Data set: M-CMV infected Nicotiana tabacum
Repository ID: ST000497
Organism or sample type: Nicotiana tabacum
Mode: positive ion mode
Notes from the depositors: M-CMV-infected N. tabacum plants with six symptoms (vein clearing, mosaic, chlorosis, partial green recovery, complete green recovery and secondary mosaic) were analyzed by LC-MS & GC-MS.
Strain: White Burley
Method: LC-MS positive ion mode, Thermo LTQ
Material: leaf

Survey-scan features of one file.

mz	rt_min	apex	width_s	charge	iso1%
440.7	4.55	1.6e4	3	-	-
80.2	4.55	1.3e4	8	-	-
436.3	4.55	1.2e4	6	-	-
823.4	4.56	5.2e4	2	1	44
372.3	4.56	3.0e4	2	-	-
507.5	4.56	2.7e4	2	-	-
401.4	4.56	1.6e4	3	-	-
275.4	4.56	1.6e4	5	-	-
332.4	4.56	1.6e4	4	-	-
573.8	4.56	1.3e4	8	-	-
839.5	4.56	1.1e4	3	-	-
333.3	4.56	1.1e4	6	-	-
904.1	4.57	2.8e4	2	-	-
522.3	4.57	2.3e4	3	-	-
845.5	4.57	1.8e4	3	-	-
479.3	4.57	1.4e4	3	-	-
552.6	4.57	1.3e4	5	-	-
837.8	4.57	1.2e4	2	-	-
743.8	4.57	1.9e4	3	-	-
853.1	4.57	1.4e4	2	-	-
498.0	4.57	1.4e4	2	1	48
543.1	4.57	1.4e4	4	-	-
438.3	4.57	1.4e4	3	1	32
583.4	4.57	1.2e4	2	-	-
377.4	4.58	2.2e4	4	-	-
312.3	4.58	1.6e4	4	-	-
879.6	4.58	1.5e4	3	-	-
378.5	4.58	1.5e4	3	-	-
622.4	4.58	1.3e4	4	-	-
461.2	4.58	1.2e4	2	-	-
214.2	4.58	2.9e4	4	-	-
501.5	4.58	1.6e4	3	-	-
215.1	4.58	1.4e4	7	-	-
337.2	4.58	1.3e4	2	-	-
462.4	4.58	1.1e4	9	-	-
343.3	4.59	2.2e4	6	-	-
823.0	4.59	1.6e4	3	-	-
365.4	4.60	5.9e4	2	-	-
253.1	4.60	4.8e4	2	-	-
272.2	4.60	2.4e4	2	-	-
343.1	4.60	1.7e4	6	-	-
804.6	4.60	1.7e4	3	-	-
761.5	4.60	1.6e4	4	-	-
463.1	4.60	1.4e4	2	-	-
562.1	4.60	1.4e4	2	-	-
359.9	4.61	3.8e4	2	-	-
827.5	4.61	3.2e4	2	1	69
261.2	4.61	2.5e4	2	-	-
297.2	4.61	1.5e4	6	-	-
450.3	4.61	1.5e4	2	-	-
372.1	4.61	4.7e4	2	-	-
371.1	4.61	3.7e4	3	-	-
286.7	4.61	3.5e4	5	-	-
504.3	4.61	2.6e4	2	-	-
442.3	4.61	1.9e4	3	-	-
268.0	4.62	4.6e4	2	-	-
438.0	4.62	3.1e4	2	-	-
254.2	4.62	2.5e4	3	-	-
340.0	4.62	2.1e4	2	-	-
592.5	4.62	1.4e4	3	-	-
415.4	4.62	1.2e4	5	-	-
207.2	4.63	4.9e4	2	-	-
431.1	4.63	3.6e4	2	-	-
230.1	4.63	3.4e4	2	-	-
144.2	4.63	2.3e4	2	-	-
82.3	4.63	1.8e4	3	-	-
282.1	4.63	1.6e4	4	-	-
299.2	4.63	1.2e4	6	-	-
216.2	4.63	4.0e4	2	-	-
519.2	4.63	2.0e4	4	-	-
267.3	4.63	1.5e4	4	-	-
473.3	4.64	5.4e4	2	-	-
389.3	4.64	5.1e4	2	-	-
220.1	4.64	3.6e4	4	-	-
386.3	4.64	3.0e4	2	-	-
518.2	4.64	2.1e4	5	-	-
521.2	4.64	1.7e4	12	-	-
703.3	4.64	1.6e4	3	-	-
497.3	4.64	1.4e4	2	-	-
487.0	4.64	1.2e4	6	-	-
967.9	4.64	1.2e4	3	-	-
388.1	4.65	6.0e4	2	-	-
308.2	4.65	4.3e4	2	-	-
395.3	4.65	3.0e4	3	-	-
321.3	4.65	1.8e4	2	-	-
903.5	4.65	1.7e4	2	-	-
462.6	4.65	1.6e4	3	-	-
397.4	4.65	1.3e4	7	-	-
255.3	4.65	3.6e4	3	-	-
325.3	4.65	1.7e4	6	-	-
320.3	4.65	1.6e4	2	-	-
381.3	4.65	1.4e4	4	-	-
520.1	4.66	4.8e4	3	-	-
261.2	4.66	3.6e4	2	-	-
303.5	4.66	2.4e4	5	-	-
734.0	4.66	1.5e4	3	-	-
525.5	4.67	5.9e4	3	1	41
315.3	4.67	4.1e4	2	-	-
337.3	4.67	4.0e4	3	-	-
269.3	4.67	3.7e4	3	-	-
313.3	4.67	3.2e4	4	-	-
316.3	4.67	2.7e4	2	-	-
338.3	4.67	2.0e4	3	-	-
270.4	4.67	1.6e4	7	-	-
268.2	4.68	6.3e4	2	-	-
431.4	4.68	2.9e4	2	-	-
335.3	4.68	2.4e4	3	-	-
376.3	4.68	1.8e4	3	-	-
470.2	4.68	1.4e4	4	-	-
284.3	4.68	1.1e4	5	-	-
527.6	4.68	4.0e4	4	-	-
469.1	4.68	2.7e4	4	-	-
794.9	4.68	1.8e4	5	-	-
510.4	4.68	1.5e4	5	-	-
387.5	4.68	1.3e4	3	-	-
500.3	4.68	1.2e4	4	-	-
625.8	4.68	1.1e4	4	-	-
363.4	4.69	4.5e4	2	-	-
645.4	4.69	2.2e4	3	1	42
246.1	4.69	1.3e4	9	-	-
852.0	4.69	1.2e4	3	-	-
436.3	4.70	6.0e4	2	-	-
441.2	4.70	3.1e4	4	-	-
471.3	4.70	2.5e4	2	-	-
734.5	4.70	2.2e4	2	-	-
286.4	4.70	1.9e4	5	-	-
297.0	4.70	1.2e4	8	-	-
389.4	4.71	5.6e4	2	-	-
390.5	4.71	4.1e4	4	-	-
525.6	4.71	4.0e4	2	-	-
236.1	4.71	3.2e4	4	-	-
174.1	4.71	2.8e4	3	-	-
733.7	4.71	2.1e4	3	-	-
411.4	4.71	1.7e4	5	-	-
466.3	4.71	1.7e4	6	-	-
815.5	4.71	1.6e4	2	-	-
467.3	4.71	1.4e4	3	-	-
412.3	4.71	1.2e4	4	-	-
479.4	4.71	4.5e4	2	-	-
402.2	4.71	1.6e4	3	-	-
794.1	4.72	4.4e4	5	-	-
523.4	4.72	2.3e4	12	-	-
245.2	4.72	1.5e4	3	-	-
664.1	4.72	1.4e4	4	-	-
524.7	4.72	1.4e4	3	-	-
339.4	4.73	5.4e4	2	-	-
295.3	4.73	3.9e4	6	-	-
239.2	4.73	3.4e4	3	-	-
358.2	4.73	2.6e4	6	-	-
92.2	4.73	2.3e4	7	-	-
129.1	4.73	2.1e4	8	-	-
146.1	4.73	1.6e4	8	-	-
350.5	4.73	1.6e4	5	-	-
437.4	4.73	1.5e4	6	-	-
476.3	4.73	1.4e4	5	-	-
488.2	4.73	1.3e4	9	-	-
545.6	4.73	1.2e4	7	-	-
140.1	4.73	1.2e4	8	-	-
368.1	4.74	3.5e4	2	-	-
194.0	4.74	1.7e4	13	-	-
540.3	4.74	1.4e4	6	-	-
689.6	4.74	1.3e4	3	-	-
309.3	4.75	3.1e4	6	-	-
903.9	4.75	2.4e4	6	-	-
687.3	4.75	1.9e4	5	1	65
876.2	4.75	1.5e4	3	-	-
881.4	4.75	1.4e4	7	-	-
541.5	4.75	1.4e4	16	-	-
317.3	4.75	1.2e4	4	-	-
649.5	4.75	1.2e4	5	-	-
501.5	4.75	5.9e4	3	-	-
293.2	4.75	5.2e4	2	-	-
300.2	4.75	4.9e4	2	-	-
315.3	4.75	3.7e4	2	-	-
370.2	4.75	3.0e4	3	-	-
887.0	4.75	1.7e4	4	-	-
193.0	4.75	1.3e4	9	-	-
80.2	4.75	1.3e4	10	-	-
336.2	4.75	1.2e4	2	-	-
701.5	4.76	1.5e4	4	-	-
468.6	4.76	1.5e4	4	-	-
419.2	4.77	2.2e4	2	-	-
820.4	4.77	1.9e4	2	-	-
840.5	4.77	1.8e4	4	-	-
825.6	4.77	1.4e4	2	-	-
816.6	4.77	1.3e4	11	-	-
667.6	4.77	1.3e4	4	1	67
563.3	4.77	1.3e4	8	-	-
365.4	4.77	4.9e4	2	-	-
105.1	4.77	3.2e4	9	-	-
343.3	4.77	3.2e4	3	-	-
567.6	4.77	2.2e4	3	1	53
442.2	4.77	2.0e4	3	-	-
447.4	4.77	1.7e4	2	-	-
686.2	4.77	1.7e4	3	-	-
252.2	4.77	1.4e4	2	-	-
853.7	4.77	1.4e4	3	-	-
666.5	4.77	1.3e4	4	-	-
700.3	4.77	1.2e4	4	-	-
537.3	4.77	1.2e4	12	-	-
479.4	4.78	5.4e4	2	1	39
474.2	4.78	3.5e4	3	1	46
789.9	4.78	3.3e4	3	-	-
879.6	4.78	2.9e4	7	-	-
566.6	4.78	2.8e4	3	-	-
386.2	4.78	2.8e4	3	-	-
263.3	4.78	2.5e4	2	-	-
494.6	4.78	1.9e4	7	-	-
823.4	4.78	1.8e4	5	-	-
589.3	4.78	1.6e4	6	-	-
734.0	4.78	1.5e4	4	-	-
664.2	4.78	1.5e4	3	-	-
984.9	4.78	1.2e4	3	-	-
691.6	4.79	2.0e4	8	-	-
518.4	4.79	1.9e4	5	-	-
255.3	4.79	1.8e4	3	-	-
149.0	4.79	1.3e4	12	-	-
565.7	4.79	1.3e4	4	-	-
991.5	4.79	1.2e4	3	-	-
519.5	4.79	1.2e4	4	-	-
427.4	4.80	5.8e4	2	1	34
488.7	4.80	1.9e4	3	-	-
593.5	4.80	1.7e4	6	-	-
489.2	4.80	1.6e4	4	-	-
545.3	4.80	1.3e4	3	-	-
850.5	4.81	3.1e4	2	1	83
469.2	4.81	2.1e4	2	-	-
370.5	4.81	1.4e4	4	-	-
995.7	4.81	1.3e4	4	-	-
761.6	4.81	1.2e4	4	-	-
318.4	4.82	5.2e4	2	-	-
385.5	4.82	3.2e4	5	-	-
658.3	4.82	3.0e4	5	-	-
575.5	4.82	1.9e4	3	1	32
814.6	4.82	1.7e4	10	-	-
965.5	4.82	1.7e4	3	-	-
853.2	4.82	1.6e4	4	-	-
453.4	4.82	1.5e4	6	-	-
735.6	4.82	1.4e4	6	-	-
595.5	4.82	1.4e4	2	-	-
736.6	4.82	1.1e4	3	-	-
710.4	4.83	6.3e4	3	-	-
677.2	4.83	5.1e4	2	-	-
702.4	4.83	4.3e4	2	1	34
822.4	4.83	4.3e4	5	-	-
721.3	4.83	3.7e4	3	-	-
385.3	4.83	3.5e4	3	-	-
695.6	4.83	3.3e4	3	-	-
382.2	4.83	2.7e4	3	-	-
504.5	4.83	2.4e4	4	-	-
738.5	4.83	2.4e4	2	1	29
971.2	4.83	2.3e4	4	-	-
358.2	4.83	2.3e4	2	-	-
688.8	4.83	2.2e4	2	-	-
328.2	4.83	1.9e4	2	-	-
715.5	4.83	1.8e4	3	1	64
454.3	4.83	1.8e4	3	-	-
717.5	4.83	1.7e4	5	-	-
724.5	4.83	1.7e4	3	-	-
854.3	4.83	1.7e4	3	-	-
418.5	4.83	1.6e4	4	-	-
569.7	4.83	1.4e4	9	-	-
878.5	4.83	1.4e4	6	-	-
741.6	4.83	1.3e4	3	-	-
623.7	4.83	1.2e4	4	-	-
594.6	4.83	1.1e4	6	-	-
435.4	4.83	1.1e4	4	-	-
672.8	4.83	4.6e4	3	-	-
373.4	4.83	3.9e4	3	-	-
671.7	4.83	2.8e4	3	-	-
505.4	4.83	2.6e4	3	-	-
355.7	4.83	2.0e4	4	-	-
669.5	4.83	2.0e4	4	-	-
733.5	4.83	1.5e4	2	-	-
990.9	4.83	1.2e4	3	-	-
383.2	4.83	1.2e4	3	-	-
500.3	4.84	2.8e4	2	-	-
315.4	4.84	2.2e4	2	-	-
926.6	4.84	2.0e4	3	-	-
413.4	4.84	1.9e4	8	-	-
536.2	4.84	1.7e4	10	-	-
372.2	4.85	3.5e4	3	-	-
272.2	4.85	2.5e4	2	-	-
461.4	4.85	1.8e4	4	-	-
502.2	4.85	1.7e4	2	-	-
841.2	4.85	1.3e4	4	-	-
911.4	4.85	1.2e4	4	-	-
962.3	4.85	1.2e4	3	-	-
235.1	4.85	3.1e4	4	-	-
974.1	4.85	2.0e4	4	-	-
685.9	4.85	1.5e4	3	-	-
876.0	4.85	1.5e4	3	-	-
959.4	4.85	1.4e4	2	-	-
462.4	4.85	1.3e4	17	-	-
891.6	4.85	1.2e4	4	-	-
466.4	4.85	1.1e4	11	-	-
588.3	4.87	4.3e4	3	-	-
837.8	4.87	2.9e4	2	-	-
792.5	4.87	2.7e4	10	1	42
194.3	4.87	2.0e4	15	-	-
252.3	4.87	1.5e4	6	-	-
832.3	4.87	1.2e4	6	-	-
464.2	4.87	1.2e4	4	-	-
358.1	4.88	5.7e4	2	-	-
455.4	4.88	5.4e4	3	-	-
459.4	4.88	1.3e4	7	-	-
460.5	4.88	1.2e4	3	-	-
610.2	4.88	1.2e4	6	-	-
605.7	4.88	1.2e4	3	-	-
415.5	4.88	1.1e4	8	-	-
250.3	4.88	3.6e4	3	-	-
344.2	4.88	3.2e4	4	-	-
927.6	4.88	2.3e4	2	-	-
509.4	4.88	1.6e4	5	-	-
251.3	4.88	1.4e4	5	-	-
521.3	4.89	1.7e4	4	-	-
340.3	4.89	1.6e4	4	-	-
491.3	4.89	1.2e4	3	-	-
853.8	4.89	1.2e4	5	-	-
348.2	4.90	5.0e4	2	-	-
331.2	4.90	3.5e4	3	-	-
916.8	4.90	2.5e4	3	-	-
332.2	4.90	2.2e4	3	-	-
191.1	4.90	1.9e4	7	-	-
576.3	4.90	1.8e4	2	-	-
581.6	4.90	1.8e4	3	1	42
726.2	4.90	1.5e4	3	-	-
442.3	4.90	1.5e4	9	-	-
577.3	4.90	1.4e4	3	-	-
516.5	4.90	1.3e4	6	-	-
579.2	4.90	1.2e4	6	-	-
271.0	4.90	1.1e4	5	-	-
702.7	4.91	1.2e4	5	-	-
319.3	4.91	3.6e4	4	-	-
987.4	4.91	2.4e4	5	-	-
233.3	4.91	1.8e4	5	-	-
256.2	4.91	1.7e4	10	-	-
322.2	4.92	2.7e4	9	-	-
814.6	4.92	1.5e4	6	-	-
323.2	4.92	1.5e4	4	-	-
223.2	4.93	6.5e4	2	-	-
339.4	4.93	4.0e4	3	-	-
286.5	4.93	3.2e4	9	-	-
152.1	4.93	1.8e4	20	-	-
408.4	4.93	1.5e4	3	-	-
617.6	4.93	1.2e4	5	-	-
528.7	4.93	1.1e4	5	-	-
529.6	4.93	3.9e4	5	1	37
386.3	4.93	3.5e4	4	-	-
379.4	4.93	3.1e4	3	-	-
812.6	4.93	2.7e4	6	1	66
525.3	4.93	2.0e4	2	-	-
621.5	4.93	1.9e4	4	-	-
402.3	4.93	1.9e4	7	-	-
114.1	4.93	1.5e4	15	-	-
522.2	4.93	1.4e4	10	-	-
564.3	4.93	1.4e4	8	-	-
747.0	4.94	3.1e4	2	-	-
374.2	4.94	2.8e4	7	-	-
320.4	4.94	2.8e4	3	-	-
127.0	4.94	2.7e4	3	-	-
728.4	4.94	2.5e4	5	-	-
461.3	4.94	2.4e4	4	-	-
675.6	4.94	2.3e4	2	-	-
523.5	4.94	2.1e4	4	-	-
757.2	4.94	2.0e4	4	-	-
758.6	4.94	2.0e4	2	-	-
141.1	4.94	1.6e4	4	-	-
444.3	4.94	1.6e4	2	-	-
755.0	4.94	1.6e4	2	-	-
765.8	4.94	1.5e4	2	-	-
745.9	4.94	1.4e4	2	-	-
723.7	4.95	3.2e4	4	-	-
524.2	4.95	3.1e4	3	-	-
823.3	4.95	2.5e4	2	-	-
160.3	4.95	2.5e4	8	-	-
725.9	4.95	2.2e4	3	-	-
760.7	4.95	2.2e4	3	-	-
689.5	4.95	2.1e4	2	-	-
418.3	4.95	2.0e4	2	-	-
756.5	4.95	1.8e4	6	-	-
748.4	4.95	1.7e4	3	-	-
455.2	4.95	1.7e4	3	-	-
699.7	4.95	1.5e4	3	-	-
794.5	4.95	1.5e4	3	-	-
788.8	4.95	1.3e4	7	-	-
474.3	4.95	1.2e4	5	-	-
409.3	4.95	6.7e4	2	1	27
791.5	4.95	6.0e4	19	-	-
302.5	4.95	5.5e4	6	-	-
321.3	4.95	5.5e4	3	-	-
313.2	4.95	5.2e4	2	-	-
773.4	4.95	5.2e4	2	-	-
227.2	4.95	4.8e4	2	-	-
676.6	4.95	4.6e4	2	-	-
602.3	4.95	4.2e4	2	-	-
729.3	4.95	4.1e4	2	-	-
733.4	4.95	3.7e4	2	-	-
705.5	4.95	3.6e4	2	1	36
660.6	4.95	3.6e4	2	-	-
